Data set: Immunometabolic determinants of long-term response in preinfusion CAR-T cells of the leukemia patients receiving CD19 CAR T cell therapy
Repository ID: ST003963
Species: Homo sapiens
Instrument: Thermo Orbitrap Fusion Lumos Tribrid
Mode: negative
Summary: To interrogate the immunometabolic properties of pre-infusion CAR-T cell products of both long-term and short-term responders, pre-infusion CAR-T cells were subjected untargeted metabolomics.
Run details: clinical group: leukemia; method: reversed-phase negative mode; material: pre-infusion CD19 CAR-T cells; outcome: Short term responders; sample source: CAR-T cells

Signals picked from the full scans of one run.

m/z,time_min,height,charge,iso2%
486.7866,0.04,3.5e5,1,21
187.9422,0.04,3.2e5,-,-
325.8544,0.04,2.7e5,-,-
163.9291,0.04,2.6e5,-,-
224.9090,0.04,2.3e5,-,-
362.8759,0.04,2.1e5,1,-
240.9110,0.04,2.1e5,-,-
499.7815,0.04,2.0e5,-,-
571.7102,0.04,1.9e5,1,-
671.6500,0.04,1.8e5,-,-
704.6482,0.04,1.6e5,1,36
846.5817,0.04,1.3e5,1,50
218.8687,0.04,1.2e5,-,-
626.6495,0.04,1.2e5,-,-
628.7212,0.04,1.2e5,-,-
324.8464,0.04,1.1e5,-,-
425.7794,0.04,1.0e5,-,-
307.8665,0.04,9.7e4,-,-
306.8593,0.04,8.3e4,-,-
424.7841,0.04,8.2e4,-,-
419.8024,0.04,8.0e4,-,-
294.8697,0.04,8.0e4,-,-
479.7124,0.04,7.6e4,-,-
434.8058,0.04,7.4e4,-,-
658.6396,0.04,7.2e4,-,-
339.8590,0.04,7.2e4,-,-
396.7886,0.04,6.7e4,-,-
312.8601,0.04,6.5e4,-,-
449.7928,0.04,6.5e4,-,-
319.8778,0.04,6.3e4,-,-
456.7918,0.04,6.0e4,-,-
351.8539,0.04,6.0e4,-,-
412.7855,0.04,5.4e4,-,-
303.8617,0.04,5.1e4,-,-
537.7175,0.04,4.9e4,-,-
804.5716,0.04,4.7e4,-,-
316.8705,0.04,4.6e4,-,-
497.7878,0.04,4.5e4,-,-
331.8199,0.04,4.5e4,-,-
188.9133,0.05,3.5e5,-,-
558.7166,0.05,3.3e5,1,26
280.8692,0.05,2.9e5,-,-
305.8613,0.05,2.7e5,-,-
386.8418,0.05,2.7e5,-,-
191.9241,0.05,2.6e5,-,-
145.9420,0.05,2.6e5,-,-
292.8693,0.05,2.4e5,-,-
486.7663,0.05,2.3e5,-,-
772.5805,0.05,2.3e5,1,44
918.5114,0.05,2.2e5,-,-
112.9994,0.05,2.1e5,-,-
667.6538,0.05,2.1e5,1,56
179.9366,0.05,2.0e5,-,-
479.7915,0.05,2.0e5,-,-
232.9028,0.05,1.9e5,-,-
698.6550,0.05,1.8e5,-,-
202.4747,0.05,1.8e5,3,-
196.8953,0.05,1.8e5,-,-
670.6589,0.05,1.7e5,-,-
699.6520,0.05,1.6e5,-,-
567.7279,0.05,1.6e5,-,-
147.9392,0.05,1.5e5,-,-
160.9182,0.05,1.5e5,-,-
264.8743,0.05,1.4e5,-,-
201.6821,0.05,1.4e5,-,-
279.8614,0.05,1.3e5,-,-
405.7896,0.05,1.2e5,-,-
342.8250,0.05,1.2e5,-,-
191.9289,0.05,1.2e5,-,-
770.5849,0.05,1.1e5,1,-
551.7267,0.05,1.1e5,-,-
916.5161,0.05,1.1e5,1,-
103.9204,0.05,1.1e5,-,-
586.6918,0.05,1.1e5,-,-
550.7286,0.05,1.0e5,-,-
817.5795,0.05,9.9e4,1,54
331.8643,0.05,9.3e4,-,-
105.9360,0.05,9.2e4,-,-
442.7503,0.05,9.1e4,-,-
376.8175,0.05,9.1e4,-,-
920.5122,0.05,8.8e4,-,-
201.3521,0.05,8.7e4,-,-
304.8569,0.05,8.6e4,-,-
322.8983,0.05,8.4e4,-,-
194.9248,0.05,8.3e4,-,-
259.8620,0.05,8.2e4,-,-
364.7991,0.05,8.0e4,-,-
260.8630,0.05,7.4e4,-,-
152.9049,0.05,7.2e4,-,-
697.6531,0.05,7.0e4,-,-
185.9337,0.05,6.7e4,-,-
676.6520,0.05,6.4e4,-,-
478.7977,0.05,6.1e4,-,-
178.2930,0.05,5.8e4,-,-
332.8276,0.05,5.8e4,-,-
840.5679,0.05,5.7e4,-,-
406.8108,0.05,5.6e4,-,-
296.8198,0.05,5.4e4,-,-
332.8632,0.05,5.4e4,-,-
766.6428,0.05,5.1e4,-,-
732.6225,0.05,5.0e4,-,-
484.7720,0.05,4.9e4,-,-
488.7665,0.05,4.6e4,-,-
404.8468,0.06,1.9e5,-,-
129.0559,0.06,6.1e4,-,-
201.0717,0.06,5.6e4,-,-
121.9513,0.06,5.1e4,-,-
622.7076,0.07,3.6e5,1,-
201.6863,0.07,1.4e5,-,-
466.8158,0.07,1.1e5,-,-
338.8404,0.07,6.1e4,-,-
252.8296,0.07,4.7e4,-,-
472.7612,0.08,2.1e5,1,47
202.0993,0.08,2.0e5,-,-
544.6914,0.08,1.9e5,1,50
182.8970,0.08,1.5e5,-,-
768.6382,0.08,1.3e5,1,-
398.7604,0.08,1.0e5,-,-
138.9071,0.08,8.7e4,-,-
620.7120,0.08,7.8e4,-,-
148.9190,0.08,7.4e4,-,-
325.8335,0.08,7.1e4,-,-
621.7107,0.08,6.0e4,-,-
690.6217,0.08,5.6e4,-,-
202.0879,0.09,3.0e5,-,-
202.0963,0.09,2.7e5,-,-
136.9100,0.09,2.6e5,-,-
298.8354,0.09,1.4e5,-,-
474.7814,0.09,1.0e5,-,-
202.1089,0.09,8.6e4,-,-
190.9370,0.09,8.1e4,-,-
388.8422,0.09,4.7e4,-,-
408.8229,0.09,4.5e4,-,-
202.1025,0.09,1.7e5,-,-
324.8351,0.09,9.5e4,-,-
320.8868,0.09,7.7e4,-,-
316.8014,0.09,4.8e4,-,-
135.0449,0.11,8.2e4,-,-
362.7843,0.11,7.8e4,-,-
113.0245,0.11,7.8e4,-,-
106.9438,0.11,7.5e4,-,-
141.0307,0.12,8.2e4,-,-
138.0198,0.12,8.2e4,-,-
112.0154,0.12,6.1e4,-,-
115.0151,0.12,5.7e4,-,-
202.0432,0.12,5.6e4,-,-
311.9752,0.12,4.9e4,-,-
117.0558,0.12,4.7e4,-,-
202.0503,0.13,1.0e5,-,-
597.7221,0.13,8.5e4,-,-
202.0327,0.13,4.6e4,-,-
525.7165,0.13,4.5e4,-,-
599.7176,0.14,3.1e5,1,-
121.0296,0.14,1.4e5,-,-
154.0149,0.14,6.1e4,-,-
152.0355,0.14,5.8e4,-,-
654.6458,0.15,4.6e4,-,-
139.0151,0.15,4.4e4,-,-
436.7847,0.15,4.4e4,-,-
126.9052,0.16,2.8e5,-,-
521.7741,0.16,1.9e5,-,-
494.7901,0.16,9.1e4,-,-
149.0246,0.16,8.2e4,-,-
667.7054,0.16,7.6e4,1,-
598.7209,0.16,5.6e4,-,-
159.8871,0.16,4.4e4,-,-
290.8539,0.17,1.4e5,-,-
451.7916,0.17,1.2e5,-,-
601.7180,0.17,1.1e5,1,45
263.8663,0.17,1.0e5,-,-
656.7157,0.17,9.2e4,-,-
170.8712,0.17,6.6e4,-,-
126.8812,0.17,6.0e4,-,-
128.8782,0.17,5.1e4,-,-
299.8249,0.17,4.5e4,-,-
127.0151,0.18,2.0e5,-,-
466.7946,0.18,1.0e5,-,-
420.7897,0.18,6.4e4,-,-
452.7903,0.18,6.2e4,-,-
172.8680,0.18,4.5e4,-,-
137.0246,0.19,7.0e4,-,-
202.4714,0.19,6.9e4,-,-
128.0103,0.19,5.2e4,-,-
217.8609,0.19,4.4e4,-,-
126.9052,0.20,3.1e5,-,-
197.8911,0.20,9.2e4,-,-
166.0511,0.20,4.7e4,-,-
297.8275,0.21,1.2e5,-,-
611.7177,0.21,5.4e4,-,-
716.6453,0.21,5.2e4,-,-
496.7892,0.22,9.9e4,-,-
457.7836,0.22,6.1e4,-,-
443.7579,0.22,6.0e4,-,-
246.8639,0.22,5.5e4,-,-
644.7153,0.22,4.5e4,-,-
134.8655,0.25,2.5e5,-,-
136.8631,0.25,8.8e4,-,-
144.9921,0.25,4.4e4,-,-
132.8680,0.26,3.6e5,-,-
570.7146,0.26,8.0e4,-,-
